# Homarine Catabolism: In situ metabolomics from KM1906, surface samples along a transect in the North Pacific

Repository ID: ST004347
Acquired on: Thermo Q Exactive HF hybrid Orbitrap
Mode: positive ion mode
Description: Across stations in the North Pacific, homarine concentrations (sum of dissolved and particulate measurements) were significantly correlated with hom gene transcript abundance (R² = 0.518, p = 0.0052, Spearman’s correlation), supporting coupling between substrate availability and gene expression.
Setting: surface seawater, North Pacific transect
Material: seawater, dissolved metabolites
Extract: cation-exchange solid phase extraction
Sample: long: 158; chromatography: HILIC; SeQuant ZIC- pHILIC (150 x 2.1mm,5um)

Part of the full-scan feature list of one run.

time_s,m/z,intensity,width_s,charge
4,73.066,1.0e6,3,-
4,91.055,7.5e5,6,-
4,71.050,6.4e5,4,-
4,101.060,5.9e5,3,-
4,151.112,2.4e5,5,-
4,115.076,2.4e5,6,-
4,81.071,2.3e5,6,-
4,169.123,2.2e5,5,-
4,219.048,2.2e5,6,-
4,107.086,2.2e5,6,-
4,105.045,2.0e5,6,-
4,97.065,1.7e5,6,-
4,109.102,1.7e5,6,-
4,113.060,1.7e5,5,-
4,123.117,1.3e5,6,-
4,143.107,1.2e5,6,-
4,129.091,1.2e5,6,-
4,127.075,9.7e4,6,-
4,155.107,8.7e4,7,-
4,214.090,7.0e7,4,1
4,231.116,9.3e6,3,1
4,158.027,4.1e6,4,-
4,141.001,1.7e6,4,1
4,95.050,1.6e6,4,-
4,212.074,1.3e6,4,-
4,61.040,1.1e6,3,-
4,102.092,9.6e5,4,-
4,228.069,9.0e5,5,1
4,60.045,7.6e5,3,-
4,210.059,4.9e5,5,-
4,89.035,4.3e5,5,-
4,119.069,4.3e5,23,-
4,236.072,3.0e5,5,-
4,77.039,2.9e5,5,-
4,230.085,2.5e5,5,-
4,160.023,2.1e5,5,-
4,170.027,1.6e5,5,-
4,136.022,1.5e5,23,-
4,226.054,1.5e5,5,-
4,91.042,9.5e4,5,-
4,122.060,7.9e4,14,-
5,113.108,1.6e8,3,-
5,74.097,9.9e7,3,1
5,72.082,4.5e7,4,1
5,157.134,3.6e7,3,-
5,96.081,3.5e7,3,-
5,88.076,2.3e7,3,1
5,132.102,1.6e7,3,-
5,114.092,1.4e7,3,1
5,116.107,1.3e7,3,-
5,98.097,8.1e6,3,-
5,112.076,6.3e6,3,1
5,100.113,5.7e6,3,-
5,70.066,4.5e6,3,-
5,102.128,2.9e6,3,-
5,130.087,2.9e6,3,-
5,87.092,2.5e6,6,-
5,259.148,2.4e6,3,1
5,97.077,2.0e6,3,-
5,158.118,1.8e6,3,-
5,94.066,1.2e6,3,-
5,90.092,1.1e6,3,-
5,86.061,1.0e6,4,-
5,100.051,1.0e6,3,-
5,85.077,9.5e5,6,-
5,144.139,8.5e5,3,-
5,142.123,6.9e5,3,-
5,99.092,6.4e5,3,-
5,80.050,3.9e5,11,-
5,86.097,3.5e5,3,-
5,172.145,3.0e5,4,-
5,75.094,2.9e5,3,-
5,84.081,2.6e5,4,-
5,126.128,2.3e5,3,-
5,73.078,1.6e5,3,-
5,110.061,1.4e5,4,-
5,156.139,1.4e5,4,-
5,128.144,1.4e5,4,-
5,174.113,1.4e5,4,-
5,186.149,1.4e5,4,-
6,89.108,9.1e5,8,1
6,139.018,3.2e5,4,-
6,62.983,2.1e5,5,-
6,123.041,2.0e5,4,-
6,93.022,1.3e5,18,-
6,227.397,9.8e4,5,-
7,128.954,1.1e6,5,-
7,168.946,9.2e4,5,-
7,145.170,9.1e4,4,-
9,92.037,3.8e5,4,-
9,194.085,3.7e5,66,-
9,383.400,2.5e5,10,-
9,257.153,8.1e4,35,-
10,339.265,3.8e5,87,1
10,520.356,1.8e5,21,1
10,108.081,1.1e5,17,-
10,363.088,7.8e4,9,-
11,324.077,2.9e5,24,-
12,284.197,4.3e5,84,1
13,296.046,4.1e6,85,-
